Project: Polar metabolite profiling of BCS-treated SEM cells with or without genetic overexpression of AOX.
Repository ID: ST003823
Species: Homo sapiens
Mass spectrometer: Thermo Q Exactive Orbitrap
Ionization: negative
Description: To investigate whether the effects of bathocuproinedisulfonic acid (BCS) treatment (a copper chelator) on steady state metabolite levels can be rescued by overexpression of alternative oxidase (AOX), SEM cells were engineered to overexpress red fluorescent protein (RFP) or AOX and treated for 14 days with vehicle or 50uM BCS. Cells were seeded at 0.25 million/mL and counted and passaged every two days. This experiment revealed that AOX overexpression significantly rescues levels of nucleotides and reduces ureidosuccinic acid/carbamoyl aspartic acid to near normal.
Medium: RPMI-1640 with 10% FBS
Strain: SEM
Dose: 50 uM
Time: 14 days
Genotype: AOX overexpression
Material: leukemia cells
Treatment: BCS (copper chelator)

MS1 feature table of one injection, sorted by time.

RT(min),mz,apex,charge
12.51,246.023,6.3e4,-
12.51,385.063,6.2e4,-
12.51,116.080,5.8e4,-
12.51,228.014,5.8e4,-
12.54,197.979,8.2e5,-
12.54,85.029,4.5e5,-
12.54,83.014,2.1e5,-
12.54,182.009,1.4e5,-
12.54,137.036,9.9e4,-
12.54,163.061,9.6e4,-
12.54,187.098,8.9e4,-
12.54,169.087,8.0e4,-
12.54,482.978,7.8e4,-
12.54,294.179,7.3e4,-
12.54,183.103,6.1e4,-
12.56,319.031,3.1e5,-
12.56,223.028,2.4e5,-
12.56,185.155,1.1e5,-
12.56,286.068,7.9e4,-
12.56,197.957,7.9e4,-
12.56,153.987,7.3e4,-
12.56,185.118,7.2e4,-
12.56,337.041,6.7e4,-
12.56,402.011,6.6e4,-
12.56,197.007,5.9e4,-
12.56,155.071,5.7e4,-
12.59,304.079,2.3e5,-
12.59,364.991,2.3e5,1
12.59,129.056,1.7e5,-
12.59,157.087,1.5e5,-
12.59,259.961,1.2e5,-
12.59,351.057,1.2e5,1
12.59,185.082,1.1e5,-
12.59,96.977,9.0e4,-
12.59,150.002,8.7e4,-
12.59,96.960,8.2e4,-
12.59,269.212,8.2e4,-
12.59,257.981,7.1e4,-
12.59,111.020,7.0e4,-
12.59,354.960,6.3e4,-
12.59,112.012,5.7e4,-
12.59,500.972,5.5e4,-
12.61,89.024,7.1e5,-
12.61,71.014,1.5e5,-
12.61,98.967,1.1e5,-
12.61,339.057,1.1e5,-
12.61,158.127,1.0e5,-
12.61,112.999,6.8e4,-
12.61,74.025,5.8e4,-
12.61,143.035,5.6e4,-
12.63,461.057,1.0e5,1
12.64,213.186,6.8e4,-
12.64,163.025,6.6e4,-
12.64,127.076,6.5e4,-
12.67,145.051,1.3e5,-
12.67,185.112,9.2e4,-
12.67,133.014,6.4e4,-
12.67,175.017,5.9e4,-
12.69,503.981,6.8e4,1
12.72,388.945,7.4e4,-
12.74,516.965,8.6e4,-
12.74,95.980,1.3e5,-
12.74,422.088,7.3e4,1
12.74,93.019,6.8e4,-
12.74,144.111,6.7e4,-
12.74,242.176,6.0e4,-
12.77,166.040,7.3e4,-
12.79,565.098,7.6e4,-
12.79,145.123,5.7e4,-
12.79,175.032,5.6e4,-
12.82,116.983,1.1e6,-
12.82,117.019,5.1e5,-
12.89,392.047,3.5e5,-
12.90,169.014,1.0e5,-
12.90,427.054,9.1e4,-
12.92,172.025,7.5e5,1
12.92,125.024,4.5e5,-
12.92,337.041,1.4e5,1
12.92,142.027,5.6e4,-
12.95,312.036,8.7e5,1
12.95,112.988,2.1e5,-
12.95,97.029,9.7e4,-
12.95,393.050,6.6e4,-
13.02,361.041,5.7e4,-
13.03,499.849,1.3e5,-
13.03,158.893,1.2e5,-
13.03,497.848,1.1e5,-
13.03,498.849,7.2e4,-
13.03,423.874,6.2e4,-
13.03,417.871,6.2e4,-
13.03,495.848,5.8e4,-
13.05,493.850,7.7e4,-
13.05,501.851,6.3e4,-
13.08,162.893,3.6e5,-
13.08,236.870,3.5e5,-
13.08,160.893,2.3e5,-
13.08,159.894,2.2e5,-
13.08,112.988,1.8e5,-
13.08,161.894,1.5e5,-
13.08,418.872,1.0e5,-
